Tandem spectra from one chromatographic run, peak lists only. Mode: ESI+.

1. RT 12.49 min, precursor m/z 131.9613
- 109.016 [9%]
- 111.018 [11%]
- 116.970 [6%]
- 121.966 [100%]
- 122.965 [5%]

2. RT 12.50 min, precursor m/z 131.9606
- 78.998 [15%]
- 86.099 [10%]
- 103.048 [13%]
- 110.017 [8%]
- 121.022 [15%]
- 121.932 [5%]
- 121.965 [100%]
- 122.961 [9%]
- 123.961 [9%]
- 131.960 [8%]

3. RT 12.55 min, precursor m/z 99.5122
- 89.004 [11%]
- 97.010 [100%]
- 97.078 [16%]
- 97.101 [13%]
- 98.008 [11%]

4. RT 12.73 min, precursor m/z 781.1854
- 141.068 [2%]
- 170.006 [1%]
- 223.066 [4%]
- 228.908 [1%]
- 281.056 [2%]
- 284.816 [2%]
- 285.005 [1%]
- 286.009 [3%]
- 299.062 [2%]
- 301.057 [1%]
- 315.941 [2%]
- 342.018 [1%]
- 355.074 [2%]
- 357.064 [2%]
- 360.025 [2%]
- 371.098 [6%]
- 372.093 [4%]
- 373.095 [2%]
- 375.074 [2%]
- 391.100 [1%]
- 417.029 [2%]
- 431.105 [1%]
- 445.129 [2%]
- 445.887 [1%]
- 446.137 [2%]
- 447.102 [3%]
- 449.113 [2%]
- 480.188 [1%]
- 488.681 [1%]
- 611.764 [2%]
- 693.977 [3%]
- 695.006 [2%]
- 777.549 [2%]
- 778.551 [1%]
- 779.504 [2%]
- 781.187 [100%]

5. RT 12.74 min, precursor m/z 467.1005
- 93.067 [7%]
- 205.030 [4%]
- 215.995 [6%]
- 241.101 [5%]
- 267.785 [5%]
- 284.820 [4%]
- 361.020 [5%]
- 374.099 [7%]
- 385.890 [3%]
- 400.841 [5%]
- 461.484 [6%]
- 461.531 [3%]
- 462.152 [5%]
- 465.016 [5%]
- 465.243 [3%]
- 467.105 [100%]

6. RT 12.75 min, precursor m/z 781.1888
- 149.061 [1%]
- 167.033 [1%]
- 167.055 [1%]
- 207.032 [1%]
- 223.064 [1%]
- 224.067 [1%]
- 267.003 [1%]
- 283.031 [1%]
- 285.006 [1%]
- 297.084 [2%]
- 299.057 [1%]
- 300.051 [1%]
- 301.048 [1%]
- 301.079 [1%]
- 355.073 [3%]
- 356.078 [3%]
- 357.074 [1%]
- 358.073 [1%]
- 359.032 [1%]
- 360.035 [2%]
- 371.104 [4%]
- 372.104 [3%]
- 373.099 [4%]
- 374.110 [2%]
- 429.090 [1%]
- 430.085 [1%]
- 431.088 [1%]
- 445.126 [2%]
- 446.122 [2%]
- 447.118 [1%]
- 503.111 [1%]
- 504.104 [1%]
- 693.995 [2%]
- 777.555 [1%]
- 779.504 [1%]
- 781.190 [100%]

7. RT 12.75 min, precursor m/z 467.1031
- 150.958 [4%]
- 181.081 [6%]
- 193.899 [5%]
- 207.131 [3%]
- 227.039 [4%]
- 228.998 [5%]
- 255.135 [4%]
- 300.099 [4%]
- 356.070 [5%]
- 360.827 [4%]
- 361.056 [4%]
- 372.109 [4%]
- 381.201 [3%]
- 400.727 [4%]
- 407.194 [3%]
- 433.085 [3%]
- 447.448 [6%]
- 449.125 [5%]
- 467.103 [100%]

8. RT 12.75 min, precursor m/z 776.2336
- 149.044 [25%]
- 167.057 [54%]
- 207.029 [18%]
- 223.064 [38%]
- 225.046 [55%]
- 226.045 [18%]
- 254.980 [17%]
- 265.024 [13%]
- 266.998 [19%]
- 268.002 [27%]
- 280.972 [13%]
- 281.052 [21%]
- 283.034 [18%]
- 285.012 [40%]
- 286.010 [47%]
- 297.083 [38%]
- 298.086 [23%]
- 299.058 [75%]
- 300.065 [37%]
- 301.059 [33%]
- 342.119 [15%]
- 355.072 [98%]
- 356.077 [36%]
- 357.071 [23%]
- 359.027 [57%]
- 360.034 [21%]
- 371.106 [100%]
- 372.108 [40%]
- 373.078 [17%]
- 429.089 [16%]
- 429.130 [14%]
- 430.089 [20%]
- 445.116 [67%]
- 446.127 [30%]
- 503.111 [20%]
- 737.063 [22%]

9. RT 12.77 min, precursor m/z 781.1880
- 87.980 [2%]
- 167.059 [1%]
- 200.121 [2%]
- 223.056 [1%]
- 226.049 [2%]
- 227.031 [3%]
- 276.158 [2%]
- 298.075 [3%]
- 299.063 [2%]
- 299.101 [1%]
- 316.204 [2%]
- 355.082 [2%]
- 356.068 [2%]
- 357.066 [2%]
- 358.072 [1%]
- 360.026 [2%]
- 371.100 [3%]
- 372.108 [2%]
- 373.111 [2%]
- 374.106 [3%]
- 428.080 [2%]
- 430.084 [2%]
- 431.098 [1%]
- 436.059 [1%]
- 443.010 [2%]
- 447.134 [2%]
- 448.201 [1%]
- 449.961 [2%]
- 506.108 [2%]
- 693.140 [2%]
- 693.996 [3%]
- 734.473 [2%]
- 778.227 [1%]
- 779.461 [2%]
- 779.505 [2%]
- 781.190 [100%]

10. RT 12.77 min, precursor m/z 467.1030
- 116.971 [4%]
- 162.905 [3%]
- 242.847 [3%]
- 323.056 [3%]
- 341.829 [3%]
- 343.796 [2%]
- 360.010 [4%]
- 362.016 [5%]
- 363.820 [6%]
- 383.004 [3%]
- 409.208 [5%]
- 431.094 [2%]
- 447.108 [3%]
- 462.834 [4%]
- 465.211 [3%]
- 467.103 [100%]

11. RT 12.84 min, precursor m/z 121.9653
- 105.033 [3%]
- 114.977 [3%]
- 116.972 [4%]
- 121.965 [100%]

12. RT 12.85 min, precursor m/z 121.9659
- 103.953 [3%]
- 121.966 [100%]

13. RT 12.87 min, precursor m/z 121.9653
- 103.955 [2%]
- 110.008 [3%]
- 118.973 [2%]
- 121.964 [100%]

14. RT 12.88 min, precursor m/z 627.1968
- 143.088 [7%]
- 164.109 [8%]
- 170.014 [7%]
- 184.894 [5%]
- 191.908 [8%]
- 209.007 [10%]
- 209.028 [9%]
- 226.041 [9%]
- 271.171 [10%]
- 284.807 [7%]
- 286.016 [8%]
- 291.130 [11%]
- 299.954 [7%]
- 353.197 [10%]
- 371.119 [6%]
- 373.107 [7%]
- 387.743 [5%]
- 419.945 [4%]
- 437.222 [6%]
- 553.215 [11%]
- 625.190 [9%]
- 625.366 [5%]
- 625.443 [4%]
- 627.200 [100%]

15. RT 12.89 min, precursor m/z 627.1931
- 165.029 [2%]
- 167.051 [3%]
- 168.045 [3%]
- 190.907 [3%]
- 191.897 [3%]
- 209.010 [2%]
- 211.010 [3%]
- 225.043 [3%]
- 225.065 [6%]
- 226.036 [3%]
- 271.935 [4%]
- 284.813 [7%]
- 292.120 [4%]
- 293.142 [4%]
- 294.125 [3%]
- 296.783 [2%]
- 356.065 [2%]
- 357.083 [4%]
- 373.099 [9%]
- 374.078 [4%]
- 388.871 [3%]
- 423.818 [2%]
- 431.089 [3%]
- 447.121 [3%]
- 454.713 [2%]
- 458.297 [3%]
- 490.295 [3%]
- 505.141 [3%]
- 531.897 [3%]
- 539.840 [3%]
- 588.988 [2%]
- 602.974 [2%]
- 625.132 [3%]
- 625.225 [9%]
- 625.535 [3%]
- 627.194 [100%]

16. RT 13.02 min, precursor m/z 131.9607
- 83.997 [12%]
- 88.006 [11%]
- 89.006 [18%]
- 91.963 [9%]
- 97.009 [11%]
- 118.021 [8%]
- 121.964 [100%]
- 121.985 [13%]
- 122.966 [4%]

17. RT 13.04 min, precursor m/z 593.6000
- 123.063 [8%]
- 155.070 [7%]
- 167.039 [7%]
- 173.128 [9%]
- 184.878 [10%]
- 184.900 [7%]
- 190.900 [8%]
- 206.076 [9%]
- 208.754 [9%]
- 215.989 [18%]
- 232.067 [7%]
- 237.982 [8%]
- 309.324 [18%]
- 310.308 [100%]
- 311.311 [52%]
- 313.275 [7%]
- 327.327 [22%]
- 328.342 [13%]
- 337.358 [11%]
- 339.176 [5%]
- 342.996 [8%]
- 395.820 [7%]
- 424.870 [4%]
- 426.032 [6%]
- 548.571 [8%]
- 590.407 [7%]
- 591.411 [5%]
- 593.605 [68%]

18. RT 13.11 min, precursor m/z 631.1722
- 91.056 [2%]
- 167.061 [3%]
- 168.042 [2%]
- 189.022 [2%]
- 190.904 [3%]
- 225.058 [6%]
- 268.968 [2%]
- 270.017 [2%]
- 284.032 [3%]
- 285.007 [3%]
- 286.004 [3%]
- 287.019 [3%]
- 297.084 [5%]
- 299.080 [4%]
- 300.061 [3%]
- 301.064 [2%]
- 355.066 [6%]
- 356.071 [2%]
- 357.070 [3%]
- 358.063 [3%]
- 362.052 [2%]
- 364.033 [2%]
- 371.101 [4%]
- 372.106 [4%]
- 373.106 [5%]
- 374.096 [2%]
- 446.148 [3%]
- 447.131 [6%]
- 449.105 [2%]
- 525.126 [2%]
- 585.539 [3%]
- 608.045 [2%]
- 628.463 [2%]
- 629.496 [3%]
- 629.577 [3%]
- 631.172 [100%]

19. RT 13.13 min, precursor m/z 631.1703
- 209.008 [4%]
- 216.936 [2%]
- 223.067 [6%]
- 224.073 [4%]
- 225.056 [3%]
- 226.041 [3%]
- 242.951 [2%]
- 265.106 [2%]
- 267.126 [3%]
- 283.053 [2%]
- 285.038 [2%]
- 286.008 [2%]
- 287.079 [3%]
- 297.079 [5%]
- 299.071 [7%]
- 300.067 [6%]
- 301.062 [4%]
- 340.725 [2%]
- 357.059 [6%]
- 358.064 [2%]
- 359.047 [2%]
- 360.026 [3%]
- 360.076 [4%]
- 361.028 [4%]
- 371.098 [7%]
- 372.049 [2%]
- 372.097 [6%]
- 373.066 [3%]
- 373.102 [11%]
- 374.098 [3%]
- 375.093 [3%]
- 431.111 [4%]
- 432.081 [3%]
- 446.121 [5%]
- 447.114 [7%]
- 631.172 [100%]

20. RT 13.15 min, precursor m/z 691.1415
- 168.038 [4%]
- 179.964 [4%]
- 190.903 [8%]
- 191.900 [5%]
- 207.099 [4%]
- 209.002 [4%]
- 223.065 [6%]
- 225.056 [8%]
- 227.037 [5%]
- 239.107 [5%]
- 240.129 [5%]
- 247.016 [5%]
- 266.999 [4%]
- 268.984 [6%]
- 281.046 [7%]
- 284.011 [6%]
- 286.009 [4%]
- 287.013 [4%]
- 299.060 [12%]
- 301.061 [7%]
- 302.060 [4%]
- 310.315 [4%]
- 340.892 [4%]
- 355.069 [5%]
- 356.076 [11%]
- 356.239 [4%]
- 357.063 [7%]
- 371.095 [9%]
- 372.102 [5%]
- 373.097 [9%]
- 675.597 [7%]
- 689.162 [5%]
- 689.300 [4%]
- 689.344 [4%]
- 689.421 [5%]
- 691.147 [100%]

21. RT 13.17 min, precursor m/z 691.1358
- 118.997 [4%]
- 173.988 [4%]
- 190.902 [9%]
- 192.994 [3%]
- 217.003 [3%]
- 218.041 [3%]
- 223.061 [3%]
- 225.046 [7%]
- 226.068 [3%]
- 259.997 [3%]
- 265.022 [4%]
- 266.996 [3%]
- 269.973 [4%]
- 285.009 [8%]
- 297.086 [5%]
- 298.085 [4%]
- 299.052 [8%]
- 301.063 [7%]
- 302.946 [4%]
- 355.074 [6%]
- 357.062 [10%]
- 358.915 [3%]
- 359.026 [3%]
- 371.117 [10%]
- 372.104 [3%]
- 373.101 [10%]
- 374.113 [4%]
- 375.097 [4%]
- 430.095 [7%]
- 434.802 [4%]
- 507.049 [3%]
- 657.060 [3%]
- 677.328 [3%]
- 687.482 [5%]
- 689.165 [3%]
- 691.137 [100%]

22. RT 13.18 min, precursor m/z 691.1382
- 136.054 [5%]
- 148.994 [5%]
- 179.074 [4%]
- 190.900 [10%]
- 208.910 [6%]
- 223.062 [10%]
- 224.076 [8%]
- 225.045 [10%]
- 226.042 [4%]
- 227.021 [5%]
- 227.050 [6%]
- 235.116 [4%]
- 247.917 [5%]
- 252.889 [7%]
- 266.013 [4%]
- 286.209 [8%]
- 293.989 [5%]
- 300.069 [8%]
- 355.065 [5%]
- 357.075 [8%]
- 358.829 [4%]
- 372.074 [7%]
- 372.117 [7%]
- 373.097 [5%]
- 374.073 [4%]
- 431.089 [4%]
- 447.133 [5%]
- 450.957 [4%]
- 463.102 [4%]
- 545.998 [4%]
- 559.497 [4%]
- 604.629 [4%]
- 663.486 [6%]
- 687.428 [4%]
- 687.467 [5%]
- 691.136 [100%]

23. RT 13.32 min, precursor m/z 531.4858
- 80.946 [6%]
- 113.052 [7%]
- 125.023 [7%]
- 134.087 [5%]
- 146.999 [5%]
- 190.902 [28%]
- 195.072 [5%]
- 211.068 [7%]
- 225.012 [5%]
- 225.048 [5%]
- 227.808 [6%]
- 232.983 [9%]
- 261.148 [6%]
- 266.800 [4%]
- 307.114 [7%]
- 364.214 [6%]
- 381.723 [7%]
- 387.006 [5%]
- 469.808 [6%]
- 473.093 [5%]
- 529.002 [6%]
- 529.325 [4%]
- 531.491 [100%]

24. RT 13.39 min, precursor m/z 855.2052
- 149.046 [2%]
- 192.910 [2%]
- 224.061 [3%]
- 225.044 [4%]
- 239.095 [2%]
- 250.970 [3%]
- 285.010 [6%]
- 287.005 [3%]
- 297.079 [4%]
- 298.088 [1%]
- 299.058 [6%]
- 300.065 [8%]
- 301.062 [4%]
- 302.067 [2%]
- 303.022 [2%]
- 344.977 [2%]
- 345.983 [2%]
- 355.075 [11%]
- 356.068 [9%]
- 357.074 [5%]
- 358.062 [2%]
- 359.029 [4%]
- 371.097 [8%]
- 372.102 [9%]
- 373.097 [9%]
- 375.093 [2%]
- 429.085 [4%]
- 430.086 [5%]
- 431.091 [2%]
- 445.126 [3%]
- 446.128 [4%]
- 447.117 [6%]
- 448.116 [3%]
- 504.106 [2%]
- 853.240 [2%]
- 855.206 [100%]

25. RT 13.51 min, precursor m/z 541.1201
- 80.946 [1%]
- 150.895 [1%]
- 166.127 [1%]
- 167.047 [2%]
- 168.060 [2%]
- 206.102 [1%]
- 207.040 [1%]
- 282.286 [1%]
- 283.034 [2%]
- 299.060 [7%]
- 300.065 [6%]
- 301.057 [5%]
- 302.059 [1%]
- 344.971 [3%]
- 346.980 [1%]
- 359.815 [1%]
- 415.028 [1%]
- 417.034 [2%]
- 428.971 [1%]
- 437.972 [1%]
- 499.435 [1%]
- 505.105 [5%]
- 506.102 [3%]
- 513.055 [1%]
- 521.133 [3%]
- 523.138 [1%]
- 532.405 [2%]
- 536.153 [2%]
- 537.177 [4%]
- 538.176 [2%]
- 538.547 [2%]
- 539.074 [2%]
- 539.160 [4%]
- 539.303 [2%]
- 539.334 [2%]
- 541.122 [100%]

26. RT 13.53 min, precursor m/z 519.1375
- 125.020 [9%]
- 149.047 [26%]
- 150.051 [9%]
- 151.037 [13%]
- 167.051 [17%]
- 169.057 [9%]
- 184.891 [8%]
- 221.013 [9%]
- 224.061 [10%]
- 225.037 [25%]
- 239.097 [25%]
- 265.064 [9%]
- 265.102 [8%]
- 266.999 [22%]
- 281.053 [10%]
- 283.031 [33%]
- 285.012 [10%]
- 299.064 [100%]
- 299.097 [13%]
- 300.059 [20%]
- 326.962 [16%]
- 328.980 [8%]
- 344.985 [22%]
- 347.979 [14%]
- 349.799 [8%]
- 355.074 [7%]
- 359.014 [11%]
- 360.032 [17%]
- 393.833 [7%]
- 415.041 [34%]
- 416.048 [8%]
- 477.815 [7%]
- 503.104 [34%]
- 504.104 [8%]
- 517.240 [11%]
- 517.433 [12%]

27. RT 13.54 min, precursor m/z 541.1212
- 147.066 [1%]
- 149.042 [1%]
- 150.045 [1%]
- 167.056 [2%]
- 168.051 [1%]
- 225.050 [1%]
- 241.091 [1%]
- 266.997 [1%]
- 268.003 [1%]
- 281.052 [2%]
- 283.046 [1%]
- 285.023 [1%]
- 299.061 [3%]
- 300.057 [3%]
- 301.060 [7%]
- 303.054 [1%]
- 329.964 [1%]
- 336.152 [1%]
- 417.038 [2%]
- 419.037 [1%]
- 504.101 [1%]
- 505.106 [4%]
- 506.106 [2%]
- 507.112 [1%]
- 520.143 [1%]
- 521.136 [4%]
- 522.096 [1%]
- 522.133 [1%]
- 522.980 [1%]
- 523.127 [2%]
- 524.143 [1%]
- 537.161 [1%]
- 538.168 [3%]
- 539.168 [1%]
- 539.212 [1%]
- 541.121 [100%]

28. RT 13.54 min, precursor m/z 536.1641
- 147.064 [14%]
- 149.043 [11%]
- 151.044 [5%]
- 167.056 [27%]
- 168.053 [4%]
- 207.024 [4%]
- 221.080 [5%]
- 223.072 [5%]
- 225.043 [9%]
- 237.151 [3%]
- 239.099 [4%]
- 240.098 [4%]
- 265.021 [6%]
- 266.997 [6%]
- 281.051 [16%]
- 282.281 [4%]
- 283.030 [11%]
- 285.015 [4%]
- 299.011 [4%]
- 299.060 [100%]
- 300.066 [14%]
- 301.055 [16%]
- 323.068 [4%]
- 326.968 [5%]
- 341.013 [4%]
- 344.977 [10%]
- 345.971 [8%]
- 346.972 [4%]
- 359.029 [10%]
- 415.038 [14%]
- 416.034 [7%]
- 417.033 [7%]
- 503.108 [18%]
- 504.104 [14%]
- 519.138 [10%]
- 536.166 [6%]

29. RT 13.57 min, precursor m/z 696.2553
- 82.941 [7%]
- 190.901 [32%]
- 192.907 [8%]
- 216.006 [11%]
- 223.056 [23%]
- 225.042 [100%]
- 226.042 [9%]
- 227.039 [7%]
- 254.891 [7%]
- 281.049 [20%]
- 283.034 [13%]
- 285.000 [8%]
- 291.125 [41%]
- 292.126 [14%]
- 294.136 [8%]
- 297.086 [7%]
- 299.062 [13%]
- 300.051 [7%]
- 301.058 [9%]
- 309.144 [9%]
- 355.070 [21%]
- 356.072 [7%]
- 359.031 [27%]
- 361.024 [8%]
- 365.127 [9%]
- 371.103 [33%]
- 373.096 [9%]
- 386.907 [8%]
- 429.094 [10%]
- 445.122 [18%]
- 446.131 [7%]
- 457.174 [12%]
- 520.146 [7%]
- 691.590 [7%]
- 694.336 [9%]
- 696.258 [40%]

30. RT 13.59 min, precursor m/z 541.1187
- 155.185 [6%]
- 197.071 [9%]
- 216.001 [11%]
- 228.885 [8%]
- 232.056 [5%]
- 261.091 [6%]
- 269.070 [6%]
- 281.062 [8%]
- 289.059 [7%]
- 297.701 [6%]
- 299.058 [5%]
- 300.058 [5%]
- 337.898 [6%]
- 368.218 [4%]
- 455.973 [6%]
- 491.408 [5%]
- 496.970 [13%]
- 506.225 [7%]
- 512.104 [4%]
- 521.112 [4%]
- 538.163 [7%]
- 538.348 [8%]
- 538.538 [9%]
- 538.942 [8%]
- 541.116 [100%]

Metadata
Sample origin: Citrus sinensis
MS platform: maXis 4G
Preparation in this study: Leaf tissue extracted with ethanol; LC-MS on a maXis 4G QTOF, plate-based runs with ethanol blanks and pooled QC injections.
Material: leaf
Extract: ethanol
Strain: Valencia orange
Data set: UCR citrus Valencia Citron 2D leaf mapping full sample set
